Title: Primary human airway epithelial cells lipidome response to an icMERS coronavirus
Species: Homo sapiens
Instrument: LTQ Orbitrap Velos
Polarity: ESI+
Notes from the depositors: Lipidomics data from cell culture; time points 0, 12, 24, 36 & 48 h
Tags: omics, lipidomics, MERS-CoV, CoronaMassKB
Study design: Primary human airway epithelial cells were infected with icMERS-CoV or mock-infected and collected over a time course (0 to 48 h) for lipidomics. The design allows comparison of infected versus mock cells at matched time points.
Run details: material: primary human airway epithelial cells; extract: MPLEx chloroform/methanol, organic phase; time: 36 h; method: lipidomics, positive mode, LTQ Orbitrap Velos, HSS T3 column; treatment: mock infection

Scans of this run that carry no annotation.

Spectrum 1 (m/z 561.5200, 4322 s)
121.094 5
123.018 7
125.095 7
135.139 9
137.160 9
139.111 4
149.046 10
151.091 7
153.183 3
163.164 7
165.175 5
177.137 8
179.204 4
191.158 5
205.224 6
219.196 9
233.283 4
237.202 12
245.257 3
249.253 3
261.241 5
263.316 5
279.336 6
281.305 7
289.275 24
291.337 4
295.282 8
307.284 56
309.348 3
351.414 4
361.441 3
487.516 3
503.310 4
542.814 8
543.654 100
544.562 8

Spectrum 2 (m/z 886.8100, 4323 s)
240.305 4
241.286 4
267.316 5
289.306 4
561.701 8
563.546 16
564.596 15
565.699 12
577.576 13
579.681 7
580.706 8
587.654 26
589.733 15
600.664 6
601.618 29
602.639 38
603.651 65
604.633 45
605.677 6
613.662 3
615.690 9
616.765 4
617.765 9
618.805 3
627.685 10
628.627 46
629.641 74
630.653 25
826.981 5
828.971 4
830.994 6
841.129 5
852.064 10
868.093 14
869.026 75
869.961 100

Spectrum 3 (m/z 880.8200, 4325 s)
551.617 5
552.612 14
553.601 13
577.635 22
578.651 73
579.635 100
580.616 69
581.630 69
582.401 3
605.671 18
606.662 64
607.631 77
608.375 4
635.673 2
863.209 4
863.934 22

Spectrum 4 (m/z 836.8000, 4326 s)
497.427 4
507.460 3
523.590 11
535.570 7
536.647 13
537.633 100
538.608 6
539.633 8
549.596 17
551.632 64
557.633 3
561.755 4
562.711 16
563.594 100
564.620 21
565.605 32
577.511 78
580.562 6
590.640 7
591.713 25
592.742 4
663.972 5
691.679 3
739.000 4
749.690 3
766.957 5
776.684 8
777.697 20
778.793 6
779.902 4
780.676 6
798.489 3
801.979 6
809.068 3
818.907 41
819.948 46

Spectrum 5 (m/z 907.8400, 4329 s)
577.659 3
578.617 9
579.608 19
580.595 12
603.681 6
604.650 23
605.661 55
606.652 83
607.659 100
608.653 72
625.635 4
632.700 6
633.658 12
634.745 12
889.938 5
890.951 35

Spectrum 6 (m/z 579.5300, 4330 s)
123.053 16
125.151 5
135.062 5
137.087 18
151.135 13
165.109 10
221.186 10
239.213 100
240.233 17
247.239 8
248.209 7
249.220 14
265.290 36
266.276 35
267.260 64
297.281 5
313.391 7
314.309 8
321.251 8
322.293 10
323.343 6
504.594 8
560.746 6
561.719 7
562.722 41

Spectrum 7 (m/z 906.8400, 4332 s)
577.695 4
578.624 14
579.627 13
580.692 2
603.638 14
604.666 49
605.655 74
606.666 94
607.657 100
632.645 10
633.721 13
889.912 29

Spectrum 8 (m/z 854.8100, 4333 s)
551.616 21
552.605 66
553.569 68
579.665 25
580.663 88
581.599 100
609.696 3

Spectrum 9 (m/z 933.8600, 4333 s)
576.703 3
577.636 5
578.589 6
579.627 4
580.659 2
603.644 5
604.660 26
605.646 48
606.644 46
607.643 20
608.696 14
627.719 5
629.663 3
630.667 14
631.683 39
632.669 70
633.670 100
634.662 86
635.702 5
636.676 2
649.693 6
651.727 6
658.577 3
659.781 7
660.684 9
661.801 5
662.793 4
677.714 3
899.014 6
915.302 3
916.040 11
916.959 83

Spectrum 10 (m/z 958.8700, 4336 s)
576.622 2
577.624 3
601.611 3
602.652 8
603.635 13
604.650 22
605.653 21
629.714 8
630.662 23
631.663 30
632.670 23
633.677 23
656.731 4
657.679 20
658.702 67
659.695 67
660.665 9
661.677 8
684.719 2
685.700 4
686.764 3
687.776 3
922.988 3
923.963 13
940.268 3
940.998 27
941.964 100
942.694 4

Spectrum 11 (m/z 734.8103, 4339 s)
184.077 5
356.402 5
370.397 4
715.953 3
716.995 17
717.867 100

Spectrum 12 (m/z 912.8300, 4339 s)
94.996 31
95.085 82
97.917 32
109.101 61
111.116 52
123.117 82
134.871 36
144.157 26
184.073 100
239.954 35
286.349 36
301.912 28
337.342 29
341.985 35
497.235 33
504.824 35
604.543 53
627.525 64
628.535 69
629.542 40
630.535 44
820.750 39
828.742 38
894.919 46

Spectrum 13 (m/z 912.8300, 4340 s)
561.620 10
563.680 8
587.616 2
589.652 17
600.554 2
601.691 3
602.562 2
603.616 4
613.652 13
615.653 4
625.668 3
626.609 11
627.612 26
628.603 34
629.620 39
630.643 7
641.659 6
653.626 4
654.687 8
655.615 15
656.696 3
855.157 2
878.037 3
894.106 11
895.038 19
895.936 100

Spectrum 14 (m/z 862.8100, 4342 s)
240.278 6
535.672 3
537.696 8
538.758 10
539.565 3
549.574 7
550.750 3
551.646 4
563.589 100
564.596 3
565.677 9
575.653 9
577.049 9
577.714 69
578.702 44
579.662 33
580.614 13
589.577 41
591.754 18
592.669 3
593.932 3
594.744 23
603.725 25
604.712 38
605.642 54
606.731 11
607.712 3
617.624 6
800.046 5
803.083 3
804.948 3
815.884 3
827.967 7
844.026 5
845.097 33
845.938 49

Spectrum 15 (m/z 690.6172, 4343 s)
95.086 100
97.101 96
109.101 100
111.117 81
137.131 60
151.959 33
184.071 56
193.167 38
249.923 40
353.805 37
389.212 42
415.148 40
575.247 31
610.893 38
650.036 40
661.742 86

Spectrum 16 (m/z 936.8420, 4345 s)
597.623 5
599.725 5
601.669 10
602.616 6
605.648 4
625.725 17
626.625 7
627.640 46
628.731 25
629.656 11
630.719 5
631.633 5
632.686 3
651.670 86
652.671 52
653.677 100
654.657 45
655.639 11
656.717 5
679.671 57
680.686 15
681.711 7
682.792 3
918.057 5
919.057 9
920.069 20

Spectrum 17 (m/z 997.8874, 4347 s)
123.117 8
135.176 7
165.198 8
240.948 21
352.085 9
356.251 6
365.074 12
472.874 8
493.229 39
577.823 8
663.947 8
685.313 8
745.509 100
746.513 35
964.994 7

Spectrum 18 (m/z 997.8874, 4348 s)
461.525 4
589.615 4
630.758 4
644.714 5
648.831 4
657.700 4
658.679 5
659.867 4
664.770 5
673.929 6
674.775 5
675.916 8
676.791 7
678.803 13
694.733 8
698.263 5
717.711 4
745.709 16
746.630 11
774.821 4
785.992 3
825.981 5
910.226 4
923.984 4
938.205 16
941.962 5
954.239 4
955.358 6
962.319 7
963.168 8
966.056 6
968.268 4
969.115 4
979.377 8
980.138 100
981.158 58

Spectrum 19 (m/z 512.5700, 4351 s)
339.382 7
340.385 9
356.387 21
357.392 93
358.395 100

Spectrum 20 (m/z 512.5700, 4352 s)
358.432 100
359.048 9
512.564 2

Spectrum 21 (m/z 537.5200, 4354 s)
95.086 12
97.101 9
99.117 9
109.101 10
111.117 5
113.133 5
123.117 6
239.237 17
282.316 14
283.320 7
297.279 8
419.853 6
478.865 11
537.525 100

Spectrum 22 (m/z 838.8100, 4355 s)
184.084 3
509.561 3
523.698 3
537.551 27
538.692 7
539.622 6
551.674 52
552.597 2
553.950 2
561.697 3
564.574 10
565.602 100
566.492 2
579.506 30
583.746 2
584.850 2
593.590 9
761.606 11
762.898 2
778.925 3
779.623 3
782.048 3
782.914 4
791.694 42
803.209 6
803.915 3
808.509 3
820.991 42
821.952 28

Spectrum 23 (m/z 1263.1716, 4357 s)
540.620 11
568.671 25
577.504 17
624.671 17
650.722 28
652.682 10
659.737 7
674.706 26
676.708 28
702.695 25
704.739 7
706.766 14
714.808 43
726.974 8
895.650 11
914.153 4
954.773 17
980.288 6
998.829 17
1008.694 30
1011.800 24
1055.042 10
1091.468 30
1131.140 10
1201.046 9
1204.292 30
1217.373 8
1218.385 28
1221.203 8
1226.590 8
1233.058 100
1233.877 32
1245.259 44
1246.389 17
1247.452 14

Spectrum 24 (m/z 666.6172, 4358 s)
135.037 34
142.883 44
171.071 38
272.295 100
311.295 85
353.398 72
484.177 37
527.521 36
534.320 43
594.388 39
636.791 41
647.730 82

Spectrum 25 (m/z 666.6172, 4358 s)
338.389 2
369.387 100
370.040 5
576.764 6
592.768 3
609.843 3
610.659 6
630.566 3
631.674 5
648.606 25
649.743 13

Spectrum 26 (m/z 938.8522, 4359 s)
266.252 7
587.648 3
615.737 5
627.715 2
653.717 2
655.653 100
656.768 2
681.692 7
921.068 3
921.956 25

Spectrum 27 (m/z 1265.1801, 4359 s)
502.548 7
531.532 7
610.531 9
624.740 11
638.581 15
651.569 13
652.578 79
660.536 13
678.644 51
680.707 88
688.598 7
702.678 12
706.686 10
714.747 7
746.958 9
782.525 8
807.691 7
870.886 7
915.369 6
917.199 7
940.927 10
997.957 7
1009.625 8
1010.723 10
1055.500 6
1070.804 10
1085.345 7
1121.287 8
1156.808 7
1161.766 19
1205.171 12
1221.924 6
1228.439 13
1230.591 13
1247.351 100
1250.246 7

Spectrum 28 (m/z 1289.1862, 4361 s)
259.196 10
472.272 12
604.757 16
607.474 19
647.851 49
660.439 13
664.674 12
669.494 14
678.686 66
679.979 12
686.539 10
702.596 13
708.354 25
712.747 18
727.273 33
740.838 8
854.245 16
859.066 15
907.618 32
928.956 32
951.135 8
966.529 9
972.835 19
977.200 21
1049.688 20
1103.403 18
1133.260 28
1175.378 11
1189.801 9
1217.089 16
1220.708 9
1229.086 52
1246.836 9
1253.599 18
1271.372 100
1272.550 22

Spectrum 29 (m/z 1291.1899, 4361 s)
449.902 13
561.643 16
577.541 14
612.921 15
631.607 26
651.812 20
652.625 12
664.789 33
678.617 37
679.677 22
680.783 64
685.764 15
686.895 21
688.741 15
702.660 21
703.862 30
705.852 11
706.818 36
708.746 53
730.820 36
778.023 19
952.807 19
955.229 20
957.073 26
957.964 30
968.886 14
996.297 12
1035.100 24
1039.774 21
1050.316 26
1146.488 15
1233.595 15
1273.318 100
1274.127 27
1278.957 15
1281.855 13

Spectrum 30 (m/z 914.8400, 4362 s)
240.237 9
563.701 6
564.600 2
565.725 2
577.663 3
589.657 15
591.704 6
592.725 3
603.658 3
604.646 2
613.631 2
615.672 27
617.746 3
627.657 3
628.715 10
629.696 22
630.639 21
631.624 24
632.687 3
641.673 3
643.716 2
648.698 3
655.655 17
656.664 79
657.685 100
658.715 11
854.880 2
857.977 3
879.828 5
896.095 8
897.042 27
897.951 83
